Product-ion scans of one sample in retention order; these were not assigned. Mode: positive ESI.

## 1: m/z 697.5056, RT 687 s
ms2 = {117.096: 933, 175.136: 651, 233.179: 444, 380.247: 620, 389.252: 665, 409.270: 837, 438.290: 916, 438.791: 462, 447.292: 1000, 467.311: 724, 496.331: 678, 496.833: 372, 505.334: 812, 525.351: 528, 554.373: 479, 563.375: 479, 621.419: 499, 679.459: 618}

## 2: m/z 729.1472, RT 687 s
ms2 = {117.095: 34, 157.124: 24, 438.290: 29, 706.151: 985, 706.486: 1000, 706.820: 683, 707.155: 305, 707.488: 161, 707.823: 45, 710.972: 22, 711.219: 38, 711.475: 37, 725.498: 167, 725.831: 226, 726.165: 172, 726.498: 88, 726.836: 29, 727.470: 37}

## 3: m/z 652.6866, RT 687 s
ms2 = {117.097: 56, 133.090: 45, 389.244: 58, 409.270: 63, 417.263: 53, 431.282: 42, 438.292: 58, 447.289: 48, 467.308: 74, 467.808: 71, 496.330: 59, 525.352: 48, 554.376: 70, 563.369: 42, 583.390: 45, 621.419: 57, 649.414: 55, 652.687: 1000}

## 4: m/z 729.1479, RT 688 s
ms2 = {117.095: 26, 706.150: 854, 706.369: 19, 706.486: 1000, 706.739: 21, 706.821: 524, 707.151: 314, 707.490: 124, 707.820: 36, 710.970: 18, 711.229: 29, 725.157: 18, 725.497: 250, 725.831: 308, 726.167: 230, 726.497: 144, 726.838: 39, 727.472: 52}

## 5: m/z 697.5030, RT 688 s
ms2 = {117.095: 782, 175.137: 624, 233.177: 347, 380.247: 498, 389.253: 717, 409.268: 789, 438.288: 840, 438.792: 465, 447.293: 1000, 467.309: 653, 467.812: 393, 496.332: 577, 505.336: 728, 525.349: 421, 554.373: 377, 563.371: 560, 621.420: 523, 679.459: 565}

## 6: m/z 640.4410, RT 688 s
ms2 = {87.049: 766, 117.095: 677, 389.239: 801, 409.267: 863, 418.254: 577, 438.290: 756, 447.278: 866, 467.308: 894, 467.809: 588, 489.317: 608, 489.820: 643, 496.336: 718, 505.324: 842, 525.358: 681, 547.359: 876, 562.367: 591, 563.366: 1000, 621.405: 688}

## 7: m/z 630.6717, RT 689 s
ms2 = {90.981: 29, 158.967: 41, 226.953: 74, 396.237: 32, 425.265: 29, 431.283: 27, 438.285: 61, 460.297: 28, 461.303: 29, 467.309: 42, 496.329: 60, 496.838: 40, 518.343: 42, 525.349: 36, 540.355: 31, 554.369: 42, 576.384: 33, 630.672: 1000}

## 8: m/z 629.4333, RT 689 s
ms2 = {117.095: 483, 158.972: 552, 175.137: 624, 438.293: 941, 447.293: 507, 467.311: 845, 489.318: 538, 496.334: 1000, 496.835: 552, 525.347: 527, 547.365: 507, 554.368: 521, 570.373: 655, 576.375: 527, 583.396: 479, 605.399: 535, 607.412: 535, 627.425: 503}

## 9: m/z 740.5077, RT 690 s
ms2 = {117.095: 58, 175.135: 46, 389.248: 46, 402.262: 48, 431.281: 59, 438.287: 61, 447.293: 53, 460.301: 74, 467.309: 60, 489.320: 51, 518.341: 49, 547.367: 45, 563.375: 46, 720.825: 74, 721.161: 83, 721.490: 85, 737.496: 50, 740.506: 1000}

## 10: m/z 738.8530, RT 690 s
ms2 = {117.096: 437, 175.135: 359, 409.267: 471, 431.280: 371, 438.291: 374, 467.311: 397, 489.325: 367, 496.328: 363, 518.342: 353, 665.444: 321, 679.460: 446, 720.827: 470, 721.160: 414, 723.484: 339, 735.500: 837, 735.835: 1000, 736.172: 653, 736.496: 545}

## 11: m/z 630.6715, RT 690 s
ms2 = {90.982: 27, 158.968: 36, 226.957: 70, 313.200: 30, 380.252: 33, 409.268: 40, 438.285: 43, 467.311: 47, 482.314: 33, 489.324: 36, 497.337: 30, 518.344: 27, 525.355: 44, 548.359: 27, 554.377: 29, 576.387: 31, 583.394: 32, 630.670: 1000}

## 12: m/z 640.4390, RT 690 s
ms2 = {349.187: 448, 380.251: 473, 389.252: 622, 409.268: 1000, 439.286: 527, 447.287: 592, 467.310: 595, 467.807: 454, 489.323: 562, 496.332: 885, 496.826: 630, 505.328: 503, 525.349: 609, 525.845: 495, 526.350: 478, 534.334: 573, 563.374: 456, 621.400: 535}

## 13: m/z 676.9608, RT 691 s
ms2 = {117.095: 537, 175.134: 469, 403.250: 353, 409.265: 389, 410.259: 459, 417.265: 337, 439.281: 322, 468.306: 402, 519.338: 321, 555.365: 453, 562.368: 341, 583.388: 342, 584.385: 481, 674.446: 734, 674.699: 1000, 674.950: 953, 675.196: 732, 675.456: 539}

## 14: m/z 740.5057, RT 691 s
ms2 = {117.095: 60, 380.245: 43, 402.261: 45, 409.267: 43, 431.280: 50, 433.278: 48, 438.286: 66, 447.294: 44, 460.302: 60, 467.308: 53, 489.322: 53, 496.329: 47, 518.345: 42, 679.457: 45, 720.827: 44, 723.485: 43, 737.500: 49, 740.507: 1000}

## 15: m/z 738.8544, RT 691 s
ms2 = {117.095: 960, 402.259: 786, 431.282: 999, 438.288: 905, 447.292: 722, 460.300: 887, 467.308: 719, 489.321: 954, 505.331: 735, 525.348: 746, 607.401: 870, 621.420: 695, 679.459: 754, 723.486: 904, 735.497: 1000, 735.833: 765, 736.492: 929, 736.989: 755}

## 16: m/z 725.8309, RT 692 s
ms2 = {380.248: 58, 389.252: 61, 409.268: 88, 438.288: 97, 438.792: 58, 447.293: 84, 467.307: 72, 467.813: 59, 496.328: 72, 505.334: 70, 525.351: 73, 563.374: 60, 679.457: 82, 706.149: 447, 706.485: 439, 706.820: 268, 707.154: 121, 725.832: 1000}

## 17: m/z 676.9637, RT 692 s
ms2 = {117.095: 677, 157.126: 402, 381.234: 405, 388.245: 435, 410.263: 568, 439.280: 641, 446.284: 400, 460.300: 388, 468.301: 413, 496.324: 464, 504.331: 390, 526.339: 396, 555.366: 399, 674.443: 725, 674.704: 1000, 674.947: 801, 675.444: 407, 676.959: 448}

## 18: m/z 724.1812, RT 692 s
ms2 = {389.248: 84, 409.268: 91, 438.288: 91, 447.293: 86, 467.310: 95, 496.329: 76, 505.334: 75, 621.419: 78, 679.460: 74, 706.149: 249, 706.485: 278, 706.817: 163, 720.826: 673, 721.160: 1000, 721.494: 589, 721.828: 289, 722.161: 116, 722.486: 92}

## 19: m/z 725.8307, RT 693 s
ms2 = {117.095: 83, 380.248: 58, 389.253: 61, 409.269: 90, 438.290: 88, 447.293: 88, 467.310: 118, 496.332: 86, 505.336: 72, 525.351: 66, 563.378: 71, 621.416: 59, 679.459: 65, 706.150: 256, 706.485: 295, 706.818: 160, 707.154: 57, 725.833: 1000}

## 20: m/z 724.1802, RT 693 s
ms2 = {117.095: 150, 380.246: 150, 409.269: 152, 438.289: 181, 447.292: 150, 467.310: 187, 496.330: 140, 505.335: 156, 621.418: 142, 679.458: 165, 706.151: 354, 706.484: 351, 706.818: 183, 720.826: 687, 721.160: 1000, 721.494: 667, 721.829: 307, 722.165: 131}

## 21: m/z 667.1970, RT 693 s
ms2 = {117.096: 53, 226.954: 48, 424.272: 54, 438.287: 56, 446.288: 72, 447.291: 47, 475.304: 56, 504.333: 68, 505.333: 46, 519.331: 52, 540.351: 48, 555.370: 47, 591.388: 60, 663.692: 93, 663.945: 88, 664.194: 77, 664.435: 46, 667.197: 1000}

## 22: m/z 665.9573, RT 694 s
ms2 = {115.080: 269, 117.095: 285, 226.953: 424, 424.274: 261, 467.312: 311, 475.307: 384, 504.331: 280, 533.352: 282, 540.352: 231, 562.377: 326, 570.368: 243, 591.393: 261, 663.442: 1000, 663.693: 886, 663.942: 854, 664.194: 522, 664.446: 235, 665.953: 428}

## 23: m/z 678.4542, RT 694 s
ms2 = {115.078: 65, 117.095: 102, 133.091: 81, 177.116: 60, 410.256: 60, 417.263: 70, 439.277: 60, 447.290: 74, 467.310: 71, 475.309: 67, 496.327: 65, 504.322: 61, 525.344: 63, 526.339: 73, 555.363: 60, 621.409: 64, 675.444: 65, 678.453: 1000}

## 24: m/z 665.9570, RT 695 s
ms2 = {117.096: 510, 133.089: 424, 226.953: 835, 409.269: 457, 417.262: 401, 453.296: 496, 460.303: 428, 467.311: 406, 511.336: 411, 525.350: 445, 533.348: 388, 554.367: 409, 562.373: 380, 663.440: 751, 663.697: 1000, 663.943: 774, 664.204: 387, 665.956: 534}

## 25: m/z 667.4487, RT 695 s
ms2 = {175.137: 77, 226.955: 129, 388.245: 79, 438.284: 59, 439.281: 82, 446.285: 81, 447.291: 60, 453.293: 66, 460.300: 61, 468.306: 60, 475.305: 57, 496.330: 57, 505.330: 59, 540.363: 82, 569.378: 60, 570.372: 57, 663.937: 72, 667.448: 1000}

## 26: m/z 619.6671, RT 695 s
ms2 = {117.096: 37, 133.090: 30, 157.126: 31, 380.248: 37, 389.254: 33, 409.272: 37, 438.295: 36, 438.790: 43, 460.297: 31, 467.311: 74, 496.332: 63, 496.825: 30, 525.348: 31, 525.849: 38, 573.351: 34, 617.407: 111, 617.919: 70, 619.667: 1000}

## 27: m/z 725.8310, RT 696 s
ms2 = {117.095: 40, 380.248: 59, 389.252: 53, 409.268: 71, 438.288: 89, 438.791: 42, 447.292: 65, 467.310: 84, 467.812: 44, 496.331: 72, 505.334: 57, 525.352: 50, 554.371: 42, 563.375: 55, 621.418: 54, 679.457: 70, 706.487: 41, 725.832: 1000}

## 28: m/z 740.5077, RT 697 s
ms2 = {117.095: 39, 402.260: 33, 409.269: 39, 431.281: 51, 438.291: 40, 447.291: 38, 460.302: 52, 467.309: 40, 489.320: 56, 496.330: 37, 518.342: 38, 525.350: 31, 547.362: 29, 621.417: 28, 679.460: 32, 723.487: 37, 737.499: 44, 740.507: 1000}

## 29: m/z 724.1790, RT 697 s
ms2 = {117.095: 713, 175.136: 475, 380.246: 683, 389.252: 683, 409.267: 803, 438.289: 969, 438.790: 487, 447.293: 895, 467.309: 1000, 496.330: 840, 505.334: 784, 525.354: 590, 563.374: 688, 621.414: 679, 679.458: 779, 720.826: 448, 721.159: 720, 721.496: 492}

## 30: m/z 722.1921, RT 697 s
ms2 = {117.095: 638, 175.136: 470, 380.247: 703, 389.252: 648, 409.267: 935, 438.288: 1000, 438.790: 494, 447.293: 863, 467.308: 983, 467.809: 518, 496.332: 955, 496.830: 531, 505.334: 751, 525.351: 720, 554.373: 544, 563.376: 596, 621.417: 713, 679.459: 829}

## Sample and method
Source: Mus musculus
Instrument: impact
Preparation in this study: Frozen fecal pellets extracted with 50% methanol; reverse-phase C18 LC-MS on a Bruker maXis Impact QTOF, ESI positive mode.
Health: healthy
Extract: 50% methanol
Time: day 0 post-infection
Treatment: uninfected control
Latitude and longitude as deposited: 32.84 N, 117.26 W
Infection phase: pre
Material: feces
Method: LC-MS C18 positive ESI, maXis Impact
Tags: Chagas, fecal, Trypanosoma cruzi
